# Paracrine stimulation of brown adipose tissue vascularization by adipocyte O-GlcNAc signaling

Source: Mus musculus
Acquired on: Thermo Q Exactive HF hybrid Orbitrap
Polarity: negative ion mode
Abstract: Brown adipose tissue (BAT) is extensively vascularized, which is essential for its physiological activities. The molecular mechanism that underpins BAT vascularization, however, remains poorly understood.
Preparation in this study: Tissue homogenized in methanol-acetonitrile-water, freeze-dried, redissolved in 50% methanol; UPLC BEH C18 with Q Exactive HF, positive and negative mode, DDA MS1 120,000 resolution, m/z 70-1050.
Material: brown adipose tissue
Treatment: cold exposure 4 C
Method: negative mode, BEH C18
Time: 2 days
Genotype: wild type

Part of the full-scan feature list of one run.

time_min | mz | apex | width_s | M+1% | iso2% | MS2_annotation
8.88 | 365.140 | 8.0e5 | 4 | 16 | 4 | C17H26NaO5S-
8.88 | 89.024 | 6.6e5 | 8 | - | - |
8.88 | 382.130 | 3.9e5 | 4 | 16 | 4 |
8.94 | 243.196 | 3.8e6 | 2 | 15 | 1 | C14H27O3-
8.94 | 221.155 | 1.2e6 | 3 | 14 | - | C14H21O2-
8.96 | 89.024 | 6.7e5 | 8 | - | - |
8.96 | 342.265 | 3.8e5 | 3 | 20 | - |
8.96 | 332.236 | 3.6e5 | 3 | 17 | 31 |
9.01 | 503.316 | 4.2e5 | 3 | 27 | - | C25H47N2O6S-
9.01 | 250.145 | 4.0e5 | 3 | 12 | - |
9.02 | 112.986 | 8.8e5 | 73 | 2 | - | C2F3O2-
9.03 | 223.170 | 1.8e6 | 2 | 15 | - | C14H23O2-
9.03 | 271.228 | 4.0e5 | 2 | 16 | - | C16H31O3-
9.04 | 319.228 | 4.6e6 | 3 | 21 | 2 |
9.04 | 387.215 | 3.7e5 | 2 | 19 | - | C21H32NaO5-
9.05 | 297.243 | 1.2e6 | 6 | 17 | 2 |
9.06 | 293.212 | 3.7e5 | 3 | 15 | - |
9.10 | 309.174 | 4.7e5 | 3 | 14 | - |
9.11 | 295.228 | 7.1e5 | 6 | 18 | 1 |
9.15 | 311.168 | 2.8e7 | 4 | 19 | 4 | C17H27O3S-
9.15 | 379.156 | 1.6e6 | 4 | 17 | 4 | C18H28NaO5S-
9.15 | 396.146 | 7.1e5 | 4 | 16 | 5 |
9.15 | 645.327 | 3.6e5 | 4 | 38 | 4 |
9.16 | 447.143 | 3.6e5 | 4 | 21 | 4 |
9.17 | 89.024 | 6.7e5 | 10 | - | - |
9.20 | 269.212 | 5.7e6 | 3 | 17 | - | C16H29O3-
9.20 | 617.275 | 2.2e6 | 3 | 28 | 5 | LPI 20:5, C29H47O12P [M-H]-
9.20 | 529.331 | 5.4e5 | 3 | 25 | - |
9.21 | 593.273 | 3.6e5 | 4 | 27 | 7 | LPI 18:3, C27H47O12P [M-H]-
9.25 | 112.986 | 7.9e5 | 3 | - | - |
9.25 | 249.186 | 6.5e5 | 3 | 15 | - |
9.25 | 271.228 | 3.8e5 | 3 | 16 | - | C16H31O3-
9.28 | 299.259 | 4.5e5 | 6 | - | - |
9.29 | 421.227 | 1.5e6 | 3 | 19 | 3 |
9.33 | 112.986 | 8.1e5 | 9 | - | - |
9.34 | 249.186 | 2.0e6 | 3 | 17 | - |
9.34 | 481.257 | 6.6e5 | 3 | 19 | 3 | LPG 16:1, C22H43O9P [M-H]-
9.34 | 89.024 | 6.5e5 | 12 | - | - |
9.35 | 619.291 | 9.3e6 | 3 | 30 | 6 | LPI 20:4, C29H49O12P [M-H]-
9.35 | 555.348 | 4.4e5 | 2 | 29 | - |
9.36 | 295.228 | 3.2e7 | 2 | 20 | 1 | C18H31O3-
9.36 | 595.289 | 6.3e6 | 2 | 26 | 5 | LPI 18:2, C27H49O12P [M-H]-
9.36 | 591.463 | 8.5e5 | 2 | 37 | - | C36H63O6-
9.36 | 363.215 | 6.6e5 | 2 | 17 | - | C19H32NaO5-
9.36 | 331.204 | 3.7e5 | 3 | 19 | 29 |
9.37 | 121.030 | 4.0e5 | 8 | - | - |
9.38 | 347.171 | 1.4e6 | 3 | 12 | 5 |
9.38 | 520.267 | 7.2e5 | 2 | 24 | 5 | C24H43NO9P-
9.38 | 498.262 | 4.6e5 | 3 | 26 | - | LPE 20:5, C25H42NO7P [M-H]-
9.39 | 325.184 | 2.9e7 | 4 | 19 | 4 | C18H29O3S-
9.40 | 507.273 | 4.6e6 | 3 | 23 | 3 |
9.40 | 225.186 | 1.9e6 | 3 | 14 | - | C14H25O2-
9.40 | 293.179 | 1.9e6 | 3 | 13 | 4 | C14H29O4S-
9.40 | 393.172 | 8.6e5 | 4 | 20 | 4 |
9.40 | 432.221 | 4.3e5 | 3 | 23 | 5 |
9.42 | 319.228 | 7.4e5 | 2 | 21 | - |
9.42 | 434.237 | 4.7e5 | 3 | 23 | - |
9.42 | 378.232 | 4.0e5 | 2 | 17 | - |
9.43 | 386.237 | 5.2e6 | 3 | 20 | 4 |
9.43 | 299.259 | 1.2e6 | 3 | 16 | - |
9.43 | 297.243 | 4.1e5 | 4 | 16 | - |
9.43 | 643.290 | 4.0e5 | 2 | 29 | - |
9.44 | 619.290 | 3.9e7 | 3 | 32 | 6 |
9.44 | 512.299 | 6.3e5 | 3 | 22 | - | LPC 14:0, C22H46NO7P [M+HCOO]-
9.44 | 687.279 | 4.6e5 | 3 | 35 | 8 |
9.44 | 154.824 | 4.1e5 | 3 | - | - |
9.45 | 568.269 | 1.5e6 | 2 | 28 | 6 |
9.45 | 586.316 | 6.1e5 | 2 | 35 | - | LPC 20:5, C28H48NO7P [M+HCOO]-
9.46 | 595.289 | 2.4e7 | 3 | 29 | 5 | LPI 18:2, C27H49O12P [M-H]-
9.46 | 544.267 | 1.1e6 | 3 | 24 | 4 | C26H43NO9P-
9.47 | 498.263 | 2.6e6 | 3 | 23 | 3 | LPE 20:5, C25H42NO7P [M-H]-
9.47 | 562.316 | 8.3e5 | 4 | 30 | 5 | LPC 18:3, C26H48NO7P [M+HCOO]-
9.47 | 555.274 | 5.9e5 | 2 | 30 | 6 |
9.48 | 520.268 | 4.2e6 | 2 | 23 | 4 | C24H43NO9P-
9.48 | 531.272 | 5.2e5 | 2 | 28 | - |
9.49 | 474.263 | 1.2e6 | 4 | 24 | 3 | LPE 18:3, C23H42NO7P [M-H]-
9.50 | 507.272 | 1.5e7 | 3 | 26 | 4 |
9.50 | 275.201 | 2.3e6 | 3 | 19 | - |
9.51 | 531.347 | 9.9e5 | 3 | 26 | 4 |
9.52 | 621.306 | 6.5e5 | 3 | 30 | 7 |
9.53 | 271.228 | 7.0e6 | 3 | - | - | C16H31O3-
9.53 | 339.215 | 3.9e5 | 3 | 17 | - |
9.56 | 538.314 | 1.7e6 | 3 | 22 | 4 |
9.56 | 112.986 | 8.2e5 | 4 | - | - |
9.56 | 435.252 | 7.3e5 | 3 | 22 | 4 | C21H40O7P-
9.56 | 645.306 | 3.7e5 | 3 | 35 | - |
9.57 | 251.201 | 8.2e6 | 3 | 17 | 1 |
9.58 | 450.263 | 6.4e6 | 3 | 21 | 2 | LPE 16:1, C21H42NO7P [M-H]-
9.58 | 483.273 | 2.7e6 | 3 | 22 | 3 | LPG 16:0, C22H45O9P [M-H]-
9.58 | 570.284 | 5.1e5 | 3 | - | - |
9.59 | 337.205 | 4.1e5 | 2 | 15 | 5 |
9.60 | 339.200 | 1.3e7 | 4 | 20 | 4 |
9.60 | 686.334 | 7.4e5 | 2 | 37 | 7 |
9.61 | 564.331 | 1.9e7 | 3 | 28 | 5 | LPC 18:2, C26H50NO7P [M+HCOO]-
9.61 | 362.237 | 3.9e6 | 2 | 15 | 4 |
9.62 | 500.278 | 9.4e6 | 3 | - | - |
9.62 | 621.306 | 2.9e6 | 2 | 31 | 6 | LPI 20:3, C29H51O12P [M-H]-
9.62 | 557.364 | 6.6e5 | 3 | 31 | 5 |
9.63 | 476.278 | 1.3e7 | 4 | 23 | 3 | LPE 18:2, C23H44NO7P [M-H]-
9.63 | 597.305 | 1.6e6 | 2 | 28 | 7 | LPI 18:1, C27H51O12P [M-H]-
9.64 | 571.289 | 2.9e6 | 2 | 25 | 5 | LPI 16:0, C25H49O12P [M-H]-
9.64 | 546.283 | 6.1e5 | 3 | 30 | - |
9.64 | 638.332 | 4.4e5 | 4 | 30 | 11 |
9.66 | 297.243 | 2.5e7 | 3 | 19 | 2 |
9.66 | 509.267 | 4.3e6 | 3 | 27 | 5 | C27H42O7P-
9.66 | 509.288 | 3.4e6 | 3 | 25 | 4 |
9.66 | 595.495 | 5.6e5 | 2 | 40 | - |
9.67 | 612.333 | 6.6e6 | 2 | 31 | 6 | LPC 22:6, C30H50NO7P [M+HCOO]-
9.68 | 483.273 | 1.5e7 | 3 | 22 | 28 | LPG 16:0, C22H45O9P [M-H]-
9.69 | 524.278 | 5.6e7 | 3 | 30 | 4 | LPE 22:6, C27H44NO7P [M-H]-
9.69 | 588.331 | 5.6e6 | 2 | 29 | 5 | LPC 20:4, C28H50NO7P [M+HCOO]-
9.69 | 131.072 | 6.0e5 | 3 | - | - |
9.70 | 461.267 | 4.5e7 | 3 | 24 | 3 | C23H42O7P-
9.70 | 923.545 | 8.0e5 | 2 | 47 | 13 |
9.70 | 115.319 | 4.9e5 | 3 | - | - |
9.71 | 500.278 | 3.6e7 | 3 | 25 | 4 |
9.71 | 388.253 | 2.6e6 | 3 | 21 | 4 |
9.71 | 450.323 | 5.8e5 | 3 | 28 | - |
9.71 | 325.217 | 3.9e5 | 3 | 20 | - |
9.71 | 125.072 | 3.8e5 | 3 | - | - |
9.72 | 564.331 | 7.3e7 | 3 | 29 | 5 | LPC 18:2, C26H50NO7P [M+HCOO]-
9.72 | 504.309 | 1.0e6 | 3 | 26 | - | C25H47NO7P-
9.72 | 141.085 | 7.8e5 | 3 | - | - |
9.73 | 301.217 | 5.6e7 | 2 | 21 | 2 | FA 20:5, C20H30O2 [M-H]-
9.73 | 597.305 | 8.4e6 | 3 | 27 | 5 | LPI 18:1, C27H51O12P [M-H]-
9.73 | 75.306 | 5.9e5 | 2 | - | - |
9.73 | 476.278 | 6.1e7 | 3 | 25 | 3 | LPE 18:2, C23H44NO7P [M-H]-
9.73 | 227.202 | 1.9e6 | 3 | 12 | - |
9.73 | 119.071 | 6.3e5 | 3 | - | - |
9.74 | 165.019 | 1.6e6 | 14 | - | - |
9.74 | 522.283 | 9.9e5 | 3 | 30 | - | LPS 18:1, C24H46NO9P [M-H]-
9.74 | 121.030 | 7.3e5 | 5 | - | - |
9.75 | 277.217 | 3.4e7 | 4 | 19 | 1 |
9.75 | 509.288 | 1.7e7 | 2 | 23 | 4 |
9.75 | 112.986 | 6.1e5 | 3 | - | - |
9.75 | 544.265 | 5.6e5 | 3 | 26 | 5 |
9.77 | 351.254 | 4.5e5 | 2 | 20 | - |
9.79 | 323.259 | 8.3e5 | 3 | 20 | - | C20H35O3-
9.79 | 265.217 | 4.7e5 | 3 | 15 | - |
9.80 | 464.278 | 4.1e5 | 3 | 20 | - |
9.82 | 526.293 | 2.5e6 | 3 | 26 | 4 | LPE 22:5, C27H46NO7P [M-H]-
9.83 | 464.338 | 7.4e5 | 4 | 25 | 4 |
9.83 | 416.281 | 6.1e5 | 3 | 46 | 10 |
9.84 | 487.283 | 2.0e6 | 2 | 22 | 5 |
9.84 | 112.986 | 1.5e6 | 4 | 2 | - |
9.85 | 253.217 | 2.7e7 | 3 | 17 | 1 |
9.85 | 368.281 | 2.1e6 | 2 | 21 | - |
9.85 | 325.184 | 1.3e6 | 4 | 18 | - |
9.85 | 311.169 | 1.1e6 | 4 | 18 | 5 | C17H27O3S-
9.85 | 377.273 | 9.8e5 | 4 | 16 | 3 |
9.85 | 321.205 | 6.0e5 | 4 | 16 | - |
9.85 | 297.153 | 4.5e5 | 4 | - | - |
9.85 | 110.976 | 3.9e5 | 4 | - | - |
9.85 | 746.514 | 3.6e5 | 14 | - | - |
9.86 | 437.267 | 2.0e7 | 2 | 22 | 2 | C21H42O7P-
9.86 | 590.346 | 1.4e6 | 2 | 30 | 6 | LPC 20:3, C28H52NO7P [M+HCOO]-
9.87 | 464.286 | 4.6e6 | 3 | 12 | - |
9.87 | 473.282 | 2.0e6 | 2 | 28 | - | C28H42O4P-
9.87 | 535.303 | 5.5e5 | 2 | 27 | - |
9.88 | 502.293 | 2.9e6 | 2 | 23 | 4 | LPE 20:3, C25H46NO7P [M-H]-
9.88 | 608.318 | 3.6e5 | 7 | 26 | - |
9.90 | 327.233 | 2.3e8 | 3 | 24 | 3 | C22H31O2-
9.90 | 540.330 | 2.6e7 | 3 | 24 | 4 |
9.90 | 81.810 | 2.3e6 | 4 | - | - |
9.90 | 283.243 | 1.7e6 | 3 | 23 | - | C21H31-
9.90 | 655.474 | 1.5e6 | 3 | 50 | 13 | C44H63O4-
9.90 | 460.283 | 1.2e6 | 3 | 24 | 4 |
9.90 | 395.220 | 1.0e6 | 4 | 28 | - | C23H32NaO4-
9.90 | 526.293 | 1.0e6 | 3 | 29 | - | LPE 22:5, C27H46NO7P [M-H]-
9.90 | 82.060 | 6.1e5 | 3 | - | - |
9.90 | 315.233 | 5.3e5 | 4 | 23 | - |
9.90 | 327.632 | 4.5e5 | 4 | 24 | - |
9.90 | 480.309 | 3.9e5 | 3 | 27 | - |
9.91 | 81.810 | 2.3e6 | 2 | - | - |
9.91 | 81.810 | 6.6e5 | 3 | - | - |
9.91 | 326.832 | 5.3e5 | 3 | 25 | - |
9.91 | 327.637 | 4.9e5 | 2 | 24 | - |
9.91 | 363.210 | 4.1e5 | 4 | 33 | 34 |
9.92 | 452.278 | 1.8e7 | 3 | 20 | 3 | LPE 16:0, C21H44NO7P [M-H]-
9.93 | 463.283 | 2.5e7 | 3 | 24 | 4 | C23H44O7P-
9.95 | 302.873 | 5.1e5 | 2 | 47 | - |
9.96 | 371.220 | 3.0e6 | 3 | 23 | 3 |
9.96 | 607.473 | 1.2e6 | 3 | 45 | - | C40H63O4-
9.96 | 303.590 | 7.3e5 | 2 | - | - |
9.97 | 303.233 | 3.6e8 | 3 | 22 | 2 | C20H31O2-
9.97 | 75.810 | 1.0e6 | 2 | - | - |
9.97 | 302.877 | 8.8e5 | 2 | 27 | - |
9.97 | 76.060 | 8.4e5 | 3 | - | - |
9.97 | 339.233 | 6.7e5 | 2 | - | - |
9.97 | 339.209 | 5.6e5 | 3 | - | - |
9.97 | 304.226 | 5.1e5 | 2 | - | - |
9.97 | 304.697 | 3.9e5 | 2 | - | - |
9.97 | 566.347 | 1.3e7 | 3 | 28 | 5 | LPC 18:1, C26H52NO7P [M+HCOO]-
9.97 | 75.810 | 3.8e6 | 2 | - | - |
9.97 | 303.592 | 8.3e5 | 3 | - | - |
9.97 | 634.335 | 5.0e5 | 3 | 30 | - |
9.97 | 440.338 | 5.0e5 | 3 | 36 | - |
9.97 | 301.779 | 4.4e5 | 2 | - | - |
9.98 | 299.259 | 3.9e6 | 3 | 18 | - | C18H35O3-
9.98 | 165.019 | 2.1e6 | 3 | 9 | - |
9.98 | 407.257 | 4.6e5 | 2 | - | - |
9.99 | 478.294 | 1.1e8 | 3 | 22 | 3 | LPE 18:1, C23H46NO7P [M-H]-
9.99 | 119.575 | 1.2e6 | 2 | - | - |
9.99 | 399.275 | 1.1e6 | 3 | 24 | - |
9.99 | 830.594 | 6.2e5 | 33 | 56 | 16 | PC 36:2, C44H84NO8P [M+HCOO]-
9.99 | 265.148 | 5.9e5 | 4 | 24 | - |
9.99 | 957.599 | 4.5e5 | 2 | - | - |
9.99 | 389.246 | 4.2e5 | 4 | 33 | 29 |
9.99 | 633.511 | 3.8e5 | 2 | - | - |
10.00 | 279.233 | 6.0e8 | 3 | 20 | 2 |
10.00 | 339.200 | 6.0e6 | 4 | 20 | 5 |
10.00 | 390.268 | 5.8e6 | 3 | 21 | 4 |
10.00 | 325.238 | 4.5e6 | 3 | 20 | - |
10.00 | 297.153 | 2.7e6 | 4 | 18 | 6 | C16H25O3S-
10.00 | 278.917 | 2.1e6 | 2 | 18 | - |
10.00 | 279.551 | 1.7e6 | 3 | 16 | - |
10.00 | 546.280 | 1.2e6 | 3 | 27 | - |
10.00 | 70.060 | 1.1e6 | 3 | - | - |
10.00 | 802.563 | 1.0e6 | 7 | 46 | 16 |
10.00 | 280.244 | 1.0e6 | 2 | - | - |
10.00 | 70.061 | 5.5e5 | 3 | - | - |
10.00 | 96.960 | 5.1e5 | 3 | - | - |
10.00 | 119.577 | 3.9e5 | 3 | - | - |
10.01 | 325.184 | 7.3e6 | 4 | 18 | 4 |
10.01 | 311.168 | 6.7e6 | 4 | 16 | 6 | C17H27O3S-
10.01 | 559.474 | 3.0e6 | 3 | 43 | 5 |
10.01 | 110.976 | 9.1e5 | 4 | - | - |
10.01 | 219.984 | 7.2e5 | 4 | 8 | 38 |
10.01 | 347.220 | 6.3e5 | 5 | 25 | - |
10.01 | 277.948 | 5.0e5 | 2 | - | - |
10.01 | 280.527 | 4.9e5 | 3 | - | - |
10.02 | 599.320 | 3.6e7 | 3 | 26 | 5 | LPI 18:0, C27H53O12P [M-H]-
10.02 | 353.270 | 1.7e6 | 2 | 24 | - |
10.02 | 112.986 | 1.2e6 | 7 | - | - |
10.02 | 500.338 | 7.5e5 | 3 | 27 | - |
10.02 | 528.308 | 6.1e5 | 3 | 41 | - |
10.03 | 165.019 | 2.3e6 | 5 | - | - |
10.03 | 466.353 | 1.3e6 | 3 | 25 | - |
10.03 | 121.030 | 1.2e6 | 8 | 7 | - |
10.03 | 489.298 | 6.4e5 | 3 | 33 | - |
10.03 | 667.308 | 3.7e5 | 3 | 36 | - |
10.04 | 511.303 | 2.6e6 | 3 | 24 | 4 | LPG 18:0, C24H49O9P [M-H]-
10.04 | 524.298 | 1.2e6 | 3 | 26 | - |
10.05 | 325.275 | 1.4e6 | 3 | 20 | - |
10.05 | 112.986 | 1.2e6 | 4 | - | - |
10.06 | 524.335 | 4.3e5 | 3 | 28 | - |
10.07 | 329.249 | 2.9e7 | 2 | 24 | 2 | C22H34O2 [M-H]-
10.07 | 267.233 | 3.0e6 | 3 | 17 | - |
10.07 | 397.236 | 5.2e5 | 3 | 24 | - |
10.08 | 436.283 | 1.9e7 | 3 | 23 | 3 | C21H43NO6P-
10.08 | 504.270 | 7.0e5 | 3 | 24 | 4 |
10.10 | 554.347 | 3.9e5 | 3 | 27 | - |
10.12 | 466.294 | 4.5e5 | 3 | 21 | - | LPE 17:0, C22H46NO7P [M-H]-
10.15 | 305.248 | 4.4e7 | 2 | 21 | 2 | C20H33O2-
10.15 | 462.299 | 8.3e6 | 3 | 22 | 3 | C23H46NO6P [M-H]-
10.15 | 373.236 | 1.0e6 | 3 | 22 | - | C21H34NaO4-
10.15 | 76.313 | 4.4e5 | 2 | - | - |
10.16 | 325.184 | 2.1e6 | 6 | 18 | 4 |
10.16 | 339.200 | 1.6e6 | 6 | 17 | 4 |
10.16 | 293.175 | 3.7e5 | 23 | - | - |
10.18 | 391.262 | 3.7e5 | 4 | 23 | 30 |
10.19 | 311.168 | 1.9e6 | 7 | 17 | 4 | C17H27O3S-
10.19 | 365.246 | 1.3e6 | 4 | 17 | 34 |
10.19 | 297.153 | 8.1e5 | 7 | 15 | - | C16H25O3S-
10.19 | 375.275 | 7.9e5 | 3 | 18 | - |
10.19 | 323.220 | 6.6e5 | 3 | 18 | - |
10.19 | 667.533 | 5.3e5 | 3 | 41 | 10 |
10.19 | 401.291 | 5.2e5 | 3 | 20 | - |
10.20 | 255.233 | 1.5e7 | 3 | 18 | 1 |
10.20 | 293.248 | 7.8e5 | 3 | 18 | - |
10.22 | 373.236 | 4.7e5 | 3 | 20 | - | C21H34NaO4-
10.23 | 465.299 | 5.3e6 | 3 | 23 | 3 | C23H46O7P-
10.23 | 355.264 | 2.1e6 | 3 | 23 | 2 |
10.27 | 391.262 | 6.1e5 | 3 | 23 | 41 |
10.28 | 281.248 | 2.3e8 | 2 | 20 | 2 |
10.28 | 112.986 | 2.0e6 | 4 | - | - |
10.28 | 377.273 | 1.7e6 | 13 | 18 | 2 |
10.28 | 121.030 | 1.1e6 | 4 | 8 | - |
10.28 | 110.976 | 9.3e5 | 4 | - | - |
10.28 | 401.291 | 6.8e5 | 3 | 26 | - |
10.28 | 219.984 | 6.6e5 | 3 | 7 | 29 |
10.29 | 311.168 | 4.1e6 | 3 | 14 | 4 | C17H27O3S-
10.29 | 325.184 | 4.1e6 | 3 | 17 | 4 |
10.29 | 339.200 | 3.0e6 | 3 | 18 | 3 |
10.29 | 70.313 | 2.3e6 | 3 | - | - |
10.29 | 349.236 | 1.8e6 | 4 | 22 | - |
10.29 | 563.505 | 1.7e6 | 3 | 41 | 8 |
10.29 | 297.153 | 1.6e6 | 3 | 17 | 4 | C16H25O3S-
10.29 | 280.929 | 9.5e5 | 2 | 33 | - |
10.29 | 491.313 | 8.2e5 | 2 | 23 | - |
10.29 | 70.314 | 6.9e5 | 3 | - | - |
10.29 | 281.567 | 6.3e5 | 3 | 21 | - |
10.29 | 722.515 | 5.1e5 | 5 | 34 | 10 |
10.29 | 70.564 | 4.8e5 | 3 | - | - |
10.29 | 265.148 | 4.6e5 | 3 | 10 | - |
10.29 | 96.960 | 4.1e5 | 2 | - | - |
10.30 | 327.254 | 3.2e6 | 3 | 17 | 3 |
10.30 | 165.019 | 2.6e6 | 6 | 8 | 1 |
10.30 | 636.350 | 7.9e5 | 5 | 23 | 5 |
10.31 | 568.363 | 1.7e7 | 4 | 25 | 5 | LPC 18:0, C26H54NO7P [M+HCOO]-
10.31 | 331.264 | 1.0e7 | 3 | 21 | 2 |
10.33 | 480.309 | 2.3e7 | 4 | 25 | 3 |
10.34 | 548.296 | 7.5e5 | 4 | 25 | 4 |
10.39 | 89.024 | 6.9e5 | 40 | - | - |
10.43 | 307.264 | 4.1e6 | 4 | 21 | 2 | C20H35O2-
10.43 | 112.986 | 1.2e6 | 5 | - | - | C2F3O2-
10.43 | 375.252 | 3.7e5 | 3 | 19 | 2 | C21H36NaO4-
10.49 | 89.024 | 6.4e5 | 4 | - | - |
10.54 | 464.315 | 1.0e6 | 4 | 23 | 3 | C23H47NO6P-
10.55 | 295.264 | 1.0e6 | 4 | 20 | 2 |
10.57 | 112.986 | 1.3e6 | 7 | - | - |
10.58 | 89.024 | 6.7e5 | 3 | - | - |
10.61 | 89.024 | 6.9e5 | 5 | - | - |
10.67 | 112.986 | 1.7e6 | 8 | - | - |
10.68 | 89.024 | 6.9e5 | 11 | - | - |
10.69 | 459.327 | 5.4e5 | 3 | 32 | 5 |
10.71 | 393.278 | 9.5e5 | 5 | 19 | 29 |
10.71 | 403.306 | 3.8e5 | 5 | 22 | 3 |
10.75 | 283.264 | 2.8e6 | 4 | 18 | 1 |
10.75 | 351.252 | 3.6e5 | 5 | 17 | - |
10.76 | 112.986 | 1.8e6 | 12 | - | - | C2F3O2-
10.84 | 309.280 | 3.4e6 | 4 | 21 | 2 |
10.93 | 89.024 | 6.4e5 | 5 | - | - |
10.98 | 89.024 | 6.4e5 | 3 | - | - |
10.99 | 391.289 | 7.3e5 | 9 | 18 | 3 |
11.02 | 89.024 | 6.2e5 | 3 | - | - |
11.05 | 89.024 | 6.2e5 | 2 | - | - |
11.10 | 89.024 | 6.2e5 | 3 | - | - |
11.17 | 89.024 | 5.9e5 | 3 | - | - |
11.21 | 112.986 | 1.3e6 | 15 | - | - | C2F3O2-
11.33 | 89.024 | 6.7e5 | 7 | - | - |
11.45 | 112.986 | 1.2e6 | 10 | - | - | C2F3O2-
11.45 | 804.579 | 5.2e5 | 12 | 47 | 12 |
11.46 | 89.024 | 6.8e5 | 16 | - | - |
11.50 | 112.986 | 1.1e6 | 3 | - | - | C2F3O2-
11.53 | 112.986 | 1.1e6 | 5 | - | - | C2F3O2-
11.62 | 112.986 | 1.1e6 | 3 | - | - | C2F3O2-
11.64 | 790.543 | 7.5e5 | 12 | 47 | 12 | PE 40:6, C45H78NO8P [M-H]-
11.68 | 112.986 | 1.1e6 | 3 | - | - | C2F3O2-
11.79 | 112.986 | 1.2e6 | 3 | - | - | C2F3O2-
11.82 | 112.986 | 1.2e6 | 3 | - | - | C2F3O2-
11.90 | 279.233 | 8.1e5 | 8 | - | - |
11.91 | 89.024 | 6.4e5 | 6 | - | - |
11.99 | 89.024 | 6.6e5 | 6 | - | - |
12.06 | 112.986 | 1.0e6 | 2 | - | - | C2F3O2-
12.07 | 89.024 | 6.5e5 | 8 | - | - |
12.12 | 112.986 | 1.0e6 | 5 | - | - |
12.13 | 766.543 | 5.6e5 | 13 | 46 | 12 |
12.16 | 165.019 | 3.6e5 | 31 | - | - |
12.22 | 112.986 | 1.0e6 | 4 | - | - | C2F3O2-
12.26 | 112.986 | 1.1e6 | 4 | - | - | C2F3O2-
12.37 | 112.986 | 1.0e6 | 4 | - | - | C2F3O2-
12.37 | 89.024 | 7.0e5 | 13 | - | - |
12.46 | 830.595 | 2.4e6 | 15 | 48 | 13 | PC 36:2, C44H84NO8P [M+HCOO]-
12.46 | 112.986 | 9.1e5 | 4 | - | - |
12.46 | 89.024 | 6.6e5 | 19 | - | - |
12.56 | 802.564 | 7.0e5 | 10 | 46 | - |
12.57 | 279.233 | 6.9e5 | 7 | - | - |
12.61 | 89.024 | 6.4e5 | 3 | - | - |
12.76 | 112.986 | 1.1e6 | 17 | - | - | C2F3O2-
12.79 | 89.024 | 6.1e5 | 3 | - | - |
12.81 | 89.024 | 6.7e5 | 5 | - | - |
12.84 | 146.966 | 3.9e5 | 3 | - | - |
12.85 | 96.960 | 5.7e5 | 2 | - | - |
12.87 | 121.030 | 1.0e6 | 7 | 8 | - |
12.87 | 96.960 | 7.6e5 | 2 | - | - |
12.89 | 165.019 | 2.3e6 | 10 | 9 | 1 |
12.90 | 89.024 | 5.1e5 | 2 | - | - |
12.91 | 112.986 | 5.5e5 | 9 | - | - |
12.91 | 89.024 | 5.1e5 | 7 | - | - |
12.95 | 146.966 | 6.3e5 | 16 | - | - |
12.97 | 121.030 | 7.4e5 | 7 | - | - |
13.27 | 89.024 | 5.0e5 | 4 | - | - |
13.31 | 89.024 | 4.8e5 | 7 | - | - |
13.42 | 89.024 | 4.7e5 | 5 | - | - |
13.48 | 165.019 | 4.1e5 | 6 | - | - | C8H5O4-
13.49 | 89.024 | 4.8e5 | 10 | - | - |
13.55 | 165.019 | 4.4e5 | 6 | - | - |
13.58 | 89.024 | 4.8e5 | 7 | - | - |
13.60 | 165.019 | 4.1e5 | 8 | - | - | C8H5O4-
13.69 | 89.024 | 4.7e5 | 3 | - | - |
13.71 | 174.956 | 5.1e5 | 20 | - | - |
13.73 | 89.024 | 4.7e5 | 4 | - | - |
13.80 | 89.024 | 4.8e5 | 4 | - | - |
13.83 | 89.024 | 4.7e5 | 3 | - | - |
13.84 | 174.956 | 5.2e5 | 6 | - | - |
14.07 | 89.024 | 4.7e5 | 3 | - | - |
14.09 | 89.024 | 4.9e5 | 7 | - | - |
14.28 | 89.024 | 4.8e5 | 13 | - | - |
14.39 | 174.956 | 6.2e5 | 40 | - | - |
14.39 | 89.024 | 4.7e5 | 10 | - | - |
14.53 | 89.024 | 4.8e5 | 2 | - | - |
14.60 | 89.024 | 4.9e5 | 6 | - | - |
14.73 | 89.024 | 4.7e5 | 2 | - | - |
14.76 | 89.024 | 4.9e5 | 12 | - | - |
14.93 | 89.024 | 4.6e5 | 1 | - | - |
